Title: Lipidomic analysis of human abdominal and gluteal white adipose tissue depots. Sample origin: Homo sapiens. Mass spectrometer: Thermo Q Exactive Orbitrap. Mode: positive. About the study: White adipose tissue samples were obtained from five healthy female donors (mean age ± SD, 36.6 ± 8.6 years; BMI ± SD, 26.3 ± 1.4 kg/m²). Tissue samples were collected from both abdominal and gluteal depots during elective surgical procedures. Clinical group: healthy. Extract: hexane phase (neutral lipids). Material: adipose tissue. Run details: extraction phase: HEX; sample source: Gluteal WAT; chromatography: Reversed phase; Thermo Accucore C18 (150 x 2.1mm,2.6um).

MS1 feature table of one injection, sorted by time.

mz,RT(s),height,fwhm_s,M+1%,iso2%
659.9839,297,1.1e6,83,-,-
723.5895,297,2.6e5,16,-,-
563.0698,297,1.7e5,53,77,-
372.0661,297,6.7e4,29,-,-
340.2845,300,2.0e5,13,-,-
813.5739,300,1.7e5,58,78,-
458.4211,300,1.6e5,19,-,-
683.0002,300,1.4e5,69,-,-
431.3842,300,1.3e5,64,-,-
577.7451,300,9.6e4,72,116,-
373.9002,300,9.4e4,483,-,-
769.5476,302,3.5e5,67,-,-
792.0624,302,2.0e5,74,50,-
533.7189,302,2.0e5,69,-,-
422.3847,302,8.3e4,72,-,-
749.0394,302,7.4e4,50,-,-
660.4859,305,5.1e5,67,-,-
612.5046,305,1.2e5,83,-,-
534.3866,305,1.0e5,66,-,-
670.5623,305,7.1e4,29,-,-
445.4450,305,6.9e4,16,-,-
482.8562,305,5.7e4,42,-,-
747.5349,307,5.1e5,85,93,-
519.0435,307,1.9e5,80,-,-
306.8521,307,1.7e5,638,-,-
744.5840,307,1.5e5,83,45,-
395.3888,307,1.4e5,21,-,-
414.1833,307,1.1e5,517,-,-
519.7126,307,1.1e5,37,-,-
412.4155,307,8.2e4,24,-,-
514.8782,307,6.8e4,40,-,-
725.5215,310,8.2e5,75,75,-
340.3941,310,4.8e5,104,26,-
638.9742,310,1.8e5,67,-,-
317.3054,310,1.6e5,43,-,-
504.3897,310,7.8e4,125,-,-
342.3736,310,6.5e4,64,-,-
628.1956,313,1.3e6,16,56,39
703.5085,313,1.0e6,77,87,-
550.4200,313,4.7e5,64,-,-
444.4416,313,2.3e5,32,-,-
371.1016,313,1.5e5,72,-,-
700.5576,313,1.3e5,91,-,-
681.4953,315,1.4e6,72,76,-
568.4788,315,1.3e5,85,-,-
1168.8524,315,9.9e4,69,-,-
660.9870,318,1.8e5,56,-,-
1124.8254,318,1.5e5,64,68,-
637.9708,321,1.3e6,72,42,-
310.3107,321,3.9e5,14,-,-
506.3938,321,3.2e5,64,-,-
1080.7991,321,2.0e5,56,-,-
490.3753,321,7.9e4,109,-,-
483.8791,324,5.7e5,61,-,-
423.3295,324,3.2e5,30,-,-
1036.7731,324,2.5e5,67,-,-
328.3213,324,1.8e5,166,-,-
616.9608,326,1.8e5,64,-,-
411.1724,326,7.7e4,43,-,-
686.4969,326,7.3e4,16,-,-
505.3905,329,1.4e6,67,56,-
992.7465,329,2.9e5,64,-,-
798.5925,329,1.3e5,11,-,-
524.4528,329,1.2e5,104,-,-
375.3472,329,1.0e5,38,-,-
441.8880,329,1.0e5,392,-,-
414.8683,329,9.7e4,536,-,-
456.1412,329,7.6e4,213,-,-
506.8948,329,7.2e4,40,-,-
391.8297,329,7.2e4,206,-,-
279.1595,332,1.3e6,64,17,-
422.3269,332,8.2e5,67,-,-
803.5440,332,7.9e5,11,52,-
454.2934,332,5.5e5,51,27,-
948.7200,332,3.6e5,64,59,-
450.3584,332,3.0e5,83,30,-
461.8658,332,2.6e5,59,-,-
261.1489,332,1.8e5,21,-,-
572.9347,332,1.7e5,67,-,-
480.4268,332,1.4e5,75,-,-
473.3239,332,1.2e5,61,-,-
480.3691,332,1.2e5,56,-,-
818.6505,332,8.0e4,45,-,-
688.4986,332,7.8e4,19,-,-
644.4946,332,6.9e4,38,-,-
469.3935,332,6.9e4,35,-,-
668.5465,332,6.9e4,32,-,-
483.3775,334,1.0e6,64,-,-
362.2260,334,6.6e5,499,-,-
904.6941,334,4.4e5,59,52,-
840.6568,334,1.6e5,21,-,-
845.6123,334,1.6e5,21,-,-
481.2553,334,1.4e5,16,-,-
550.9216,334,1.4e5,61,-,-
391.2637,334,1.3e5,35,-,-
1081.8026,334,1.2e5,56,-,-
659.2880,334,1.1e5,139,-,-
294.2408,334,1.0e5,91,-,-
378.2492,337,9.9e5,517,22,-
474.3797,337,1.6e5,136,-,-
518.4061,337,9.6e4,149,-,-
879.7456,337,8.1e4,40,-,-
499.0794,337,6.4e4,16,-,-
461.3640,340,5.5e5,64,-,-
554.4790,340,3.8e5,13,32,-
436.3999,340,2.0e5,29,-,-
1037.7764,340,1.3e5,72,-,-
255.2322,340,1.1e5,301,-,-
507.3675,340,1.1e5,40,-,-
783.5755,342,9.0e5,11,55,-
860.6677,342,5.2e5,61,-,-
301.2377,342,4.1e5,11,-,-
430.3898,342,4.1e5,11,-,-
346.8807,342,1.2e5,373,-,-
780.6348,342,7.7e4,13,-,-
774.6228,342,7.0e4,21,-,-
554.4192,342,6.9e4,48,-,-
993.7498,345,1.7e5,67,-,-
300.2173,345,7.9e4,296,-,-
816.6415,348,5.3e5,56,49,-
478.1788,348,2.3e5,53,-,-
386.3997,348,1.3e5,40,-,-
334.8760,348,1.1e5,501,-,-
873.7756,348,7.7e4,98,-,-
829.6173,350,3.2e5,21,51,-
824.6616,350,2.9e5,21,45,-
392.3737,350,2.5e5,16,-,-
484.3806,350,2.3e5,59,-,-
298.3107,350,1.6e5,32,-,-
506.3692,350,7.4e4,29,-,-
281.1746,350,7.3e4,24,-,-
772.6154,353,6.0e5,53,40,-
932.6259,353,5.2e5,13,68,-
490.3456,353,1.7e5,53,-,-
307.8571,353,1.1e5,427,-,-
405.3004,353,1.0e5,40,-,-
427.2828,353,9.4e4,40,-,-
298.2459,353,6.8e4,18,-,-
274.2742,353,6.1e4,19,-,-
861.6712,356,2.5e5,61,30,-
642.4708,356,8.9e4,293,-,-
372.3277,358,1.0e6,8,24,-
728.5887,358,5.3e5,53,44,-
479.1790,358,9.8e4,51,-,-
459.3029,361,1.0e6,56,28,-
338.3419,361,9.0e5,11,-,-
948.6554,361,4.5e5,11,-,-
519.3602,361,1.5e5,53,-,-
331.3207,361,1.4e5,16,-,-
500.3953,361,9.1e4,56,-,-
571.4610,361,9.0e4,50,-,-
746.5643,361,9.0e4,275,-,-
374.0632,361,6.4e4,18,-,-
261.1118,361,6.3e4,29,-,-
684.5623,364,4.5e5,56,39,-
497.2587,364,1.9e5,40,-,-
538.1456,364,7.7e4,37,-,-
481.2848,366,6.0e5,45,30,-
458.2756,366,1.6e5,53,-,-
364.3579,366,1.5e5,21,-,-
640.5364,369,3.9e5,56,37,-
711.5973,369,8.5e4,347,-,-
469.3938,369,6.3e4,16,-,-
454.4627,374,9.3e4,29,-,-
464.3745,377,1.3e6,56,29,5
457.2722,377,4.8e5,50,-,-
596.5103,377,4.0e5,53,41,-
376.3148,377,3.1e5,13,54,-
751.6243,377,1.9e5,29,-,-
354.3008,377,1.5e5,13,-,-
437.4361,377,8.5e4,16,-,-
683.3675,377,8.0e4,72,-,-
257.1904,377,7.7e4,13,-,-
565.4057,379,4.2e5,11,-,-
801.5539,379,3.7e5,11,-,-
546.4373,379,8.1e4,53,-,-
432.3007,382,4.8e5,11,-,-
552.3932,382,7.7e4,37,-,-
404.3011,382,7.0e4,135,-,-
552.4842,385,3.7e5,53,33,-
656.5101,385,1.6e5,24,-,-
324.3265,385,1.4e5,42,-,-
293.1745,385,7.8e4,64,-,-
411.1198,385,7.6e4,45,-,-
423.3266,387,3.5e5,11,-,-
326.3422,387,3.1e5,56,24,-
356.9099,387,1.6e5,676,-,-
551.3935,387,1.0e5,24,-,-
365.2781,387,1.0e5,56,-,-
674.4122,387,8.3e4,93,-,-
836.7706,387,8.2e4,288,-,-
882.7618,387,8.2e4,50,-,-
399.3476,387,7.6e4,35,-,-
500.3956,387,6.6e4,40,-,-
741.6437,387,6.2e4,19,-,-
390.3225,387,5.7e4,42,-,-
450.3374,390,9.5e5,8,37,-
472.3194,390,5.6e5,8,-,-
277.1287,390,1.1e5,387,-,-
716.5303,390,8.1e4,19,-,-
453.8623,390,6.9e4,45,-,-
266.1731,393,2.3e5,61,-,-
386.3997,393,1.3e5,27,-,-
253.1802,393,7.8e4,125,-,-
528.4274,393,7.5e4,40,-,-
308.2800,393,6.9e4,66,-,-
288.9223,395,5.5e5,785,-,-
508.4581,395,3.4e5,53,-,-
881.7588,395,1.3e5,77,-,-
257.0999,395,1.0e5,266,-,-
499.0797,395,7.5e4,19,-,-
411.1726,395,7.5e4,48,-,-
507.3673,395,7.2e4,13,-,-
447.3838,398,3.6e5,13,-,-
502.4111,398,3.5e5,43,-,-
294.2409,398,1.1e5,69,-,-
879.7456,398,1.0e5,50,-,-
358.1509,398,8.2e4,144,-,-
285.2064,398,7.6e4,288,-,-
905.7642,398,7.1e4,45,-,-
259.1544,401,3.6e5,520,-,-
518.4332,401,1.5e5,37,-,-
460.3643,401,1.2e5,170,-,-
259.1329,401,9.9e4,379,-,-
255.1595,401,8.8e4,312,-,-
407.3139,401,8.2e4,42,-,-
469.3934,401,6.2e4,27,-,-
327.2533,403,8.0e5,43,19,-
659.2879,403,1.4e5,58,-,-
565.4059,403,1.3e5,11,-,-
907.7771,403,9.3e4,307,-,-
279.1805,403,6.9e4,35,-,-
328.3578,403,6.8e4,24,-,-
509.4616,406,1.3e5,48,-,-
338.3421,409,6.1e5,13,24,-
471.2880,409,3.5e5,35,27,-
400.4155,409,1.0e5,24,-,-
359.2053,409,7.3e4,72,-,-
342.3736,409,6.6e4,13,-,-
552.1977,411,1.1e6,32,47,29
446.3163,411,3.4e5,11,-,-
371.1016,411,1.3e5,40,-,-
503.4140,411,1.1e5,45,-,-
561.3389,411,1.0e5,27,-,-
426.3948,411,8.3e4,21,-,-
560.4526,411,7.0e4,21,-,-
273.1852,411,7.0e4,50,-,-
268.1993,411,6.8e4,24,-,-
776.6422,411,5.8e4,19,-,-
509.3249,414,1.0e6,37,32,7
488.3589,414,8.0e4,35,-,-
326.2329,414,7.5e4,248,-,-
259.9160,414,6.7e4,50,-,-
257.1903,414,6.6e4,16,-,-
612.1649,417,1.1e5,29,-,-
464.4318,419,3.3e5,50,28,-
467.3143,419,1.5e5,29,-,-
766.6197,419,7.7e4,104,-,-
363.1721,419,5.9e4,24,-,-
776.2334,422,1.3e6,11,-,-
777.2341,422,1.0e6,11,69,36
445.3322,422,2.0e5,29,-,-
971.7528,422,1.5e5,40,77,-
314.1472,422,1.2e5,341,-,-
966.7976,422,8.9e4,37,-,-
853.7276,422,7.4e4,40,-,-
660.4866,422,6.8e4,74,-,-
454.8659,422,6.8e4,32,-,-
687.4159,425,3.9e5,8,-,-
710.4919,425,3.9e5,11,-,-
340.3579,425,2.1e5,77,-,-
969.7381,425,1.2e5,19,-,-
964.7825,425,1.2e5,19,51,-
575.5040,425,6.2e4,56,-,-
568.4587,427,3.2e5,11,-,-
499.0800,427,6.0e4,21,-,-
420.4055,430,3.5e5,45,26,-
594.4465,430,7.7e4,117,-,-
403.3785,433,1.1e5,43,-,-
363.2285,433,1.1e5,386,-,-
478.3899,435,1.0e6,58,34,-
510.3564,435,3.3e5,27,39,-
447.3217,435,1.3e5,27,-,-
536.4327,435,1.2e5,24,-,-
492.3673,435,1.1e5,48,-,-
447.3737,435,9.6e4,32,-,-
290.8669,438,1.3e5,352,-,-
910.7151,438,1.1e5,19,-,-
375.8446,438,8.8e4,264,-,-
279.1805,438,7.1e4,176,-,-
412.8536,438,6.3e4,40,-,-
915.6692,441,1.3e6,19,60,22
537.3140,441,9.2e5,11,32,-
582.3717,441,6.5e5,11,-,-
554.3402,441,3.1e5,11,-,-
859.6065,441,2.6e5,19,61,-
469.3024,441,1.3e5,29,-,-
931.6432,441,1.1e5,11,-,-
529.3877,441,6.7e4,13,-,-
366.3734,443,4.3e5,11,-,-
289.1801,443,1.6e5,40,-,-
424.8976,443,1.5e5,493,-,-
376.3789,443,1.5e5,45,-,-
359.3524,443,1.5e5,32,-,-
500.3949,443,6.5e4,19,-,-
623.4537,443,6.3e4,13,-,-
414.4312,446,3.0e5,24,-,-
476.3086,446,8.0e4,277,-,-
298.2461,446,6.7e4,195,-,-
915.7065,448,4.0e5,8,-,-
448.3914,451,6.4e5,11,-,-
431.3525,451,3.5e5,11,-,-
444.4057,451,2.5e5,13,-,-
472.4373,451,1.7e5,13,-,-
446.8891,451,5.6e4,32,-,-
427.3789,454,3.5e5,13,-,-
425.3634,454,3.4e5,42,31,-
556.3651,454,1.4e5,24,-,-
561.3192,454,8.5e4,16,-,-
265.2167,454,8.2e4,264,-,-
289.2742,454,7.2e4,195,-,-
257.1903,454,6.8e4,66,-,-
280.2355,454,6.8e4,58,-,-
513.0948,454,6.0e4,13,-,-
307.1908,456,4.6e5,13,-,-
649.4027,456,4.4e5,11,-,-
470.4207,456,1.6e5,48,-,-
520.4367,456,1.6e5,42,-,-
616.4593,456,7.8e4,48,-,-
411.1723,456,7.6e4,53,-,-
315.2535,456,7.1e4,35,-,-
478.8447,456,6.0e4,59,-,-
417.3778,456,5.8e4,27,-,-
341.2691,456,5.7e4,19,-,-
510.3908,456,5.5e4,21,-,-
915.6688,459,7.5e5,11,66,-
929.6850,459,1.9e5,8,-,-
966.7978,459,8.3e4,11,-,-
572.4350,459,7.6e4,40,-,-
391.8296,459,7.4e4,101,-,-
638.4716,459,7.2e4,35,-,-
372.0664,459,6.9e4,198,-,-
615.4883,459,6.7e4,102,-,-
520.3337,459,6.6e4,139,-,-
283.2270,459,5.8e4,19,-,-
834.7563,459,5.2e4,32,-,-
506.4214,462,1.3e6,32,39,7
505.3527,462,9.6e4,200,-,-
257.1364,462,6.7e4,128,-,-
463.3200,462,6.3e4,16,-,-
457.2728,464,1.2e5,40,-,-
262.8883,464,6.9e4,134,-,-
454.8659,464,6.6e4,45,-,-
499.3194,467,6.8e5,29,32,-
666.4525,467,6.9e4,13,-,-
352.3577,470,1.1e5,32,-,-
270.2796,470,1.0e5,166,-,-
491.3751,470,7.3e4,104,-,-
554.4184,470,7.3e4,165,-,-
409.2722,470,6.2e4,94,-,-
644.4931,470,5.5e4,32,-,-
906.8454,470,5.2e4,40,-,-
540.4271,472,4.4e5,27,32,-
433.3658,472,3.0e5,11,-,-
456.4418,472,1.6e5,11,-,-
545.3823,472,6.6e4,21,-,-
291.1956,472,6.3e4,29,-,-
818.7239,475,8.7e4,275,-,-
268.1993,475,7.5e4,184,-,-
641.8385,475,5.9e4,35,-,-
490.4020,478,8.7e4,11,-,-
572.4891,478,6.7e4,29,-,-
255.1958,478,5.8e4,19,-,-
317.8859,480,1.2e5,363,-,-
372.1364,480,1.0e5,443,-,-
558.4025,480,8.5e4,131,-,-
516.3946,480,8.5e4,13,-,-
911.6599,480,7.0e4,11,-,-
261.0929,480,6.3e4,72,-,-
850.2524,483,1.2e6,11,78,64
355.2846,483,6.7e5,29,24,-
694.4605,483,5.3e5,11,47,-
546.4892,483,1.8e5,32,-,-
261.1115,483,8.3e4,208,-,-
623.4538,483,8.2e4,134,-,-
686.1825,483,7.7e4,11,-,-
259.1908,483,6.6e4,107,-,-
481.2850,483,5.9e4,27,-,-
315.2535,483,5.6e4,13,-,-
530.4424,486,3.0e5,27,38,-
558.4740,486,1.0e5,19,-,-
328.2569,486,7.7e4,19,-,-
626.2165,488,1.5e6,19,55,37
467.3175,488,3.0e5,13,-,-
371.1017,488,9.3e4,21,-,-
645.4676,488,7.1e4,48,-,-
660.4867,488,5.8e4,19,-,-
270.3159,488,5.1e4,21,-,-
494.3545,488,5.0e4,32,-,-
475.3792,491,2.3e5,37,-,-
